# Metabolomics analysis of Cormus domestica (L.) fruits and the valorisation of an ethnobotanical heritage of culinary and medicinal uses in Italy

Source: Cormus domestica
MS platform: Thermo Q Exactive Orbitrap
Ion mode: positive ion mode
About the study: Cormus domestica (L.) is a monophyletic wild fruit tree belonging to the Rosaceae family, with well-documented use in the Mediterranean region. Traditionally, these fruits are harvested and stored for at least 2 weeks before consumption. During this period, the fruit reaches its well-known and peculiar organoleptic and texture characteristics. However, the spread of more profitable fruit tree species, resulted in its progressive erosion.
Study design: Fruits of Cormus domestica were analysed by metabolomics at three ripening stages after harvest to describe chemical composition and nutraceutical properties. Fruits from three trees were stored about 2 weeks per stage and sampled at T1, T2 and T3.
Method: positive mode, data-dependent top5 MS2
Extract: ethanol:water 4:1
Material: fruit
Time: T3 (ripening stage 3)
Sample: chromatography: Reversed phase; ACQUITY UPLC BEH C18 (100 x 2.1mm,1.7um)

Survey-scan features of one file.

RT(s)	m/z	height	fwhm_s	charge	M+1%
785	131.9750	3.1e6	15	-	-
785	173.0286	2.6e6	79	-	-
785	199.0109	2.4e6	14	-	-
785	240.8806	2.3e6	11	-	-
785	176.9135	2.1e6	17	-	-
785	122.0963	2.0e6	29	-	-
785	162.0053	1.7e6	12	-	-
785	170.9778	1.1e6	15	-	-
785	159.9901	1.1e6	14	-	-
785	279.9106	1.1e6	9	-	-
785	426.8312	1.0e6	8	-	-
785	172.9429	1.0e6	12	-	-
785	201.0061	9.2e5	16	-	-
785	195.0175	9.0e5	15	-	-
785	119.9814	9.0e5	9	-	-
785	138.9892	8.8e5	14	-	-
785	292.9162	7.4e5	11	-	-
785	400.8682	7.1e5	5	-	-
785	140.9465	6.8e5	13	-	-
785	464.7906	6.2e5	7	-	-
785	451.3608	5.9e5	56	-	-
785	139.9878	5.7e5	5	-	-
785	185.0311	5.5e5	16	-	-
785	171.0331	5.2e5	13	-	-
786	265.0229	6.6e6	14	1	9
786	96.9625	6.2e6	12	-	-
786	134.9584	4.4e6	14	-	-
786	205.9875	3.8e6	13	-	-
786	159.9821	3.4e6	12	-	-
786	429.2398	2.5e6	14	-	-
786	207.0016	2.3e6	12	-	-
786	118.9817	2.3e6	14	-	-
786	116.9901	2.1e6	8	-	-
786	108.9259	1.9e6	11	-	-
786	290.9864	1.9e6	12	-	-
786	895.7139	1.9e6	10	1	67
786	143.9966	1.8e6	13	-	-
786	107.9597	1.7e6	12	-	-
786	262.9160	1.7e6	12	-	-
786	191.0225	1.7e6	16	-	-
786	136.9539	1.6e6	16	-	-
786	163.0274	1.6e6	15	-	-
786	209.0004	1.5e6	12	-	-
786	316.8839	1.5e6	110	-	-
786	179.9779	1.5e6	14	-	-
786	267.0386	1.4e6	14	-	-
786	110.9228	1.2e6	11	-	-
786	153.0428	1.2e6	33	-	-
786	209.0331	1.2e6	14	-	-
786	286.9588	1.1e6	11	-	-
786	256.8944	1.1e6	11	-	-
786	208.0112	1.1e6	14	-	-
786	290.9178	1.1e6	8	-	-
786	190.0385	1.0e6	9	-	-
786	424.8344	9.9e5	9	-	-
786	210.9364	9.6e5	12	-	-
786	124.9722	9.5e5	14	-	-
786	190.9895	9.4e5	12	-	-
786	462.7925	8.9e5	7	-	-
786	112.9215	7.9e5	13	-	-
786	338.8973	7.4e5	16	-	-
786	279.0931	7.3e5	138	-	-
786	155.0008	7.0e5	16	-	-
786	212.9353	6.7e5	12	-	-
786	460.7957	6.6e5	6	-	-
786	281.9074	6.3e5	10	-	-
786	112.9750	6.2e5	13	-	-
786	366.8588	6.2e5	6	-	-
786	178.9998	6.1e5	19	-	-
786	362.8641	6.1e5	11	-	-
786	305.8739	6.0e5	7	-	-
786	184.9953	5.6e5	11	-	-
786	71.9881	5.3e5	5	-	-
786	192.9757	5.1e5	4	-	-
786	317.9117	5.0e5	9	-	-
786	200.9734	6.2e6	12	-	-
786	130.9875	6.0e6	11	-	-
786	238.8838	3.9e6	11	-	-
786	332.8953	3.8e6	10	1	20
786	205.0049	3.6e6	11	-	-
786	162.9585	3.3e6	13	-	-
786	298.8717	2.7e6	10	-	-
786	118.9900	2.2e6	14	-	-
786	128.9887	2.0e6	11	-	-
786	208.9396	1.5e6	14	-	-
786	300.8691	1.5e6	9	-	-
786	110.9781	1.3e6	11	-	-
786	167.9631	1.2e6	12	-	-
786	337.9000	1.2e6	11	3	58
786	292.9851	1.1e6	14	-	-
786	186.9942	1.1e6	13	-	-
786	428.8294	1.1e6	9	-	-
786	339.8984	1.0e6	10	-	-
786	109.9586	1.0e6	12	-	-
786	180.9091	9.8e5	11	-	-
786	288.9559	8.9e5	14	-	-
786	89.9608	8.0e5	15	-	-
786	392.8102	6.9e5	8	-	-
786	116.9479	6.3e5	12	-	-
786	84.0807	6.0e5	13	-	-
786	311.9367	5.9e5	9	-	-
786	416.3730	5.6e5	11	-	-
786	341.8958	5.5e5	7	-	-
787	160.9597	4.9e6	14	-	-
787	98.9594	4.5e6	13	-	-
787	127.0344	3.4e6	11	-	-
787	100.9582	3.2e6	12	-	-
787	288.9895	3.2e6	13	-	-
787	294.8767	2.7e6	11	-	-
787	190.9792	1.2e6	13	-	-
787	335.9036	1.1e6	10	-	-
787	320.9053	1.0e6	11	-	-
787	174.9671	9.6e5	7	-	-
787	87.0816	8.0e5	9	-	-
787	85.9629	7.6e5	14	-	-
787	99.9604	7.2e5	11	-	-
787	146.0027	6.8e5	13	-	-
787	95.9544	6.3e5	13	-	-
787	97.9514	6.1e5	11	-	-
787	106.9635	5.7e5	20	-	-
787	390.8132	5.5e5	4	-	-
787	148.9734	5.1e5	45	-	-
788	141.0500	4.9e6	11	-	-
788	155.0291	4.6e6	11	-	-
788	192.0082	3.6e6	14	-	-
788	643.5268	3.2e6	4	1	41
788	177.9773	2.5e6	12	-	-
788	123.9825	2.1e6	17	-	-
788	219.0263	1.9e6	13	-	-
788	118.9636	1.7e6	14	-	-
788	172.9708	1.6e6	12	-	-
788	192.9794	1.2e6	22	-	-
788	174.9680	1.1e6	10	-	-
788	659.4998	9.2e5	4	-	-
788	140.9465	6.9e5	8	-	-
788	364.8607	6.6e5	8	-	-
788	176.9661	6.0e5	9	-	-
789	149.0232	2.9e6	11	-	-
789	168.9472	2.4e6	13	-	-
789	318.9087	1.8e6	11	-	-
789	259.0662	1.7e6	19	-	-
789	286.8826	1.6e6	11	-	-
789	116.9907	1.6e6	6	-	-
789	170.9441	1.6e6	13	-	-
789	409.2710	1.4e6	14	-	-
789	288.8791	1.1e6	8	-	-
789	322.9047	9.9e5	10	-	-
789	280.1623	7.5e5	18	-	-
789	170.0962	7.5e5	32	-	-
789	169.9602	7.2e5	11	-	-
789	150.9561	6.9e5	11	-	-
789	188.9909	6.6e5	13	-	-
789	144.9537	6.5e5	8	-	-
789	164.0012	6.1e5	6	-	-
789	205.0859	6.0e5	7	-	-
789	149.0024	4.8e6	32	-	-
789	121.9871	4.6e6	18	-	-
789	296.8735	3.1e6	10	-	-
789	116.1069	2.9e6	59	-	-
789	135.0231	2.6e6	11	-	-
789	105.9628	2.3e6	13	-	-
789	172.9868	2.2e6	10	-	-
789	149.0184	1.7e6	4	-	-
789	317.1147	1.3e6	13	-	-
789	334.8941	1.3e6	11	-	-
789	146.9485	1.3e6	13	-	-
789	114.0913	1.0e6	16	-	-
789	585.3548	9.2e5	12	-	-
789	290.8783	9.0e5	13	-	-
789	152.0081	8.9e5	14	-	-
789	111.0205	8.2e5	14	-	-
789	217.1432	6.0e5	13	-	-
790	167.0493	3.0e6	8	-	-
790	204.9691	2.4e6	12	-	-
790	174.9687	9.8e5	7	-	-
790	161.9606	7.8e5	13	-	-
790	164.9288	6.1e5	17	-	-
790	270.9787	5.8e5	14	-	-
790	231.0473	5.7e5	15	-	-
791	181.0286	3.9e6	17	-	-
791	182.9819	1.2e6	13	-	-
791	121.0438	9.7e5	8	-	-
791	182.9020	8.4e5	17	-	-
791	160.9529	7.0e5	23	-	-
792	320.8689	9.7e5	8	-	-
792	116.9916	6.4e5	7	-	-
792	142.9566	5.8e5	5	-	-
792	192.9755	5.1e5	5	-	-
793	129.0521	5.7e6	142	-	-
793	152.0084	1.0e6	13	-	-
793	296.9026	6.9e5	9	-	-
793	370.9236	1.3e6	5	-	-
793	292.9076	1.3e6	12	-	-
793	318.8710	1.2e6	8	-	-
793	294.9045	1.2e6	8	-	-
793	372.9202	8.2e5	5	-	-
793	396.8871	6.5e5	5	-	-
793	322.8666	6.2e5	5	-	-
793	241.0679	5.3e5	6	-	-
793	134.9191	5.0e5	3	-	-
